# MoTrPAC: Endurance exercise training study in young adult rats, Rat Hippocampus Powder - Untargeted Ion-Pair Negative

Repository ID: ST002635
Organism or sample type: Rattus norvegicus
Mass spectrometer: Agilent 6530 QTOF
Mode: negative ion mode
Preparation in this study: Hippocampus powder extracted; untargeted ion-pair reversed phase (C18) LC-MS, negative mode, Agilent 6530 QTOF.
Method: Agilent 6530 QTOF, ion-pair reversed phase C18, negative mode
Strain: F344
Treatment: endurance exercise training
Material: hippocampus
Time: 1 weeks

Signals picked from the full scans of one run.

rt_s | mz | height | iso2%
825 | 850.063 | 1.4e3 | -
825 | 873.054 | 1.3e3 | -
825 | 898.066 | 1.2e3 | -
825 | 768.055 | 1.1e3 | -
825 | 921.068 | 1.1e3 | -
826 | 141.017 | 4.0e3 | -
826 | 796.496 | 2.0e3 | -
826 | 855.050 | 1.9e3 | -
826 | 826.050 | 1.7e3 | -
826 | 782.480 | 1.7e3 | -
826 | 705.028 | 1.6e3 | -
826 | 847.070 | 1.6e3 | -
826 | 752.046 | 1.6e3 | -
826 | 782.055 | 1.5e3 | -
826 | 995.659 | 1.5e3 | -
826 | 828.055 | 1.4e3 | -
826 | 870.067 | 1.4e3 | -
826 | 836.064 | 1.3e3 | -
826 | 888.063 | 1.3e3 | -
826 | 728.038 | 1.2e3 | -
826 | 738.042 | 1.2e3 | -
826 | 846.061 | 1.1e3 | -
826 | 627.022 | 1.1e3 | -
826 | 936.078 | 1.0e3 | -
826 | 656.050 | 9.8e2 | -
826 | 636.013 | 8.7e2 | -
827 | 130.945 | 3.2e3 | -
827 | 795.038 | 1.8e3 | -
827 | 773.044 | 1.6e3 | -
827 | 754.051 | 1.5e3 | -
827 | 667.036 | 1.5e3 | -
827 | 882.066 | 1.3e3 | -
827 | 781.050 | 1.3e3 | -
827 | 804.525 | 1.1e3 | -
828 | 679.015 | 1.7e3 | -
828 | 832.058 | 1.6e3 | -
828 | 807.048 | 1.4e3 | -
828 | 657.030 | 1.3e3 | -
828 | 778.033 | 1.3e3 | -
828 | 839.052 | 1.3e3 | -
828 | 838.066 | 1.3e3 | -
828 | 720.030 | 1.2e3 | -
828 | 736.050 | 1.2e3 | -
828 | 862.074 | 1.2e3 | -
828 | 655.028 | 1.1e3 | -
828 | 832.593 | 1.1e3 | -
828 | 909.051 | 1.1e3 | -
828 | 794.056 | 1.1e3 | -
828 | 699.020 | 1.1e3 | -
828 | 629.015 | 1.1e3 | -
828 | 886.052 | 1.1e3 | -
828 | 957.067 | 1.0e3 | -
829 | 656.831 | 3.0e3 | -
829 | 727.031 | 1.8e3 | -
829 | 743.029 | 1.8e3 | -
829 | 709.029 | 1.8e3 | -
829 | 717.029 | 1.6e3 | -
829 | 755.036 | 1.5e3 | -
829 | 804.055 | 1.5e3 | -
829 | 830.064 | 1.4e3 | -
829 | 724.032 | 1.2e3 | -
829 | 920.066 | 1.1e3 | -
829 | 706.034 | 1.1e3 | -
829 | 645.034 | 1.1e3 | -
829 | 816.072 | 1.1e3 | -
829 | 551.026 | 1.0e3 | -
829 | 924.047 | 9.6e2 | -
829 | 625.023 | 9.6e2 | -
829 | 943.052 | 9.2e2 | -
829 | 688.035 | 9.0e2 | -
829 | 928.068 | 8.8e2 | -
829 | 939.037 | 8.8e2 | -
830 | 496.309 | 1.9e3 | -
830 | 867.053 | 1.6e3 | -
830 | 760.037 | 1.5e3 | -
830 | 731.027 | 1.4e3 | -
830 | 870.054 | 1.3e3 | -
830 | 677.025 | 1.2e3 | -
830 | 894.063 | 1.1e3 | -
830 | 860.066 | 1.1e3 | -
830 | 774.055 | 1.0e3 | -
830 | 872.071 | 1.0e3 | -
830 | 698.024 | 1.0e3 | -
830 | 115.921 | 9.8e2 | -
830 | 836.054 | 9.2e2 | -
831 | 683.024 | 1.7e3 | -
831 | 775.047 | 1.6e3 | -
831 | 708.029 | 1.4e3 | -
831 | 871.056 | 1.3e3 | -
831 | 742.051 | 1.3e3 | -
831 | 811.045 | 1.2e3 | -
831 | 649.021 | 1.2e3 | -
831 | 689.017 | 1.0e3 | -
831 | 933.047 | 9.4e2 | -
831 | 653.011 | 9.2e2 | -
831 | 646.022 | 9.0e2 | -
832 | 818.068 | 1.5e3 | -
832 | 681.024 | 1.4e3 | -
832 | 762.043 | 1.4e3 | -
832 | 790.058 | 1.4e3 | -
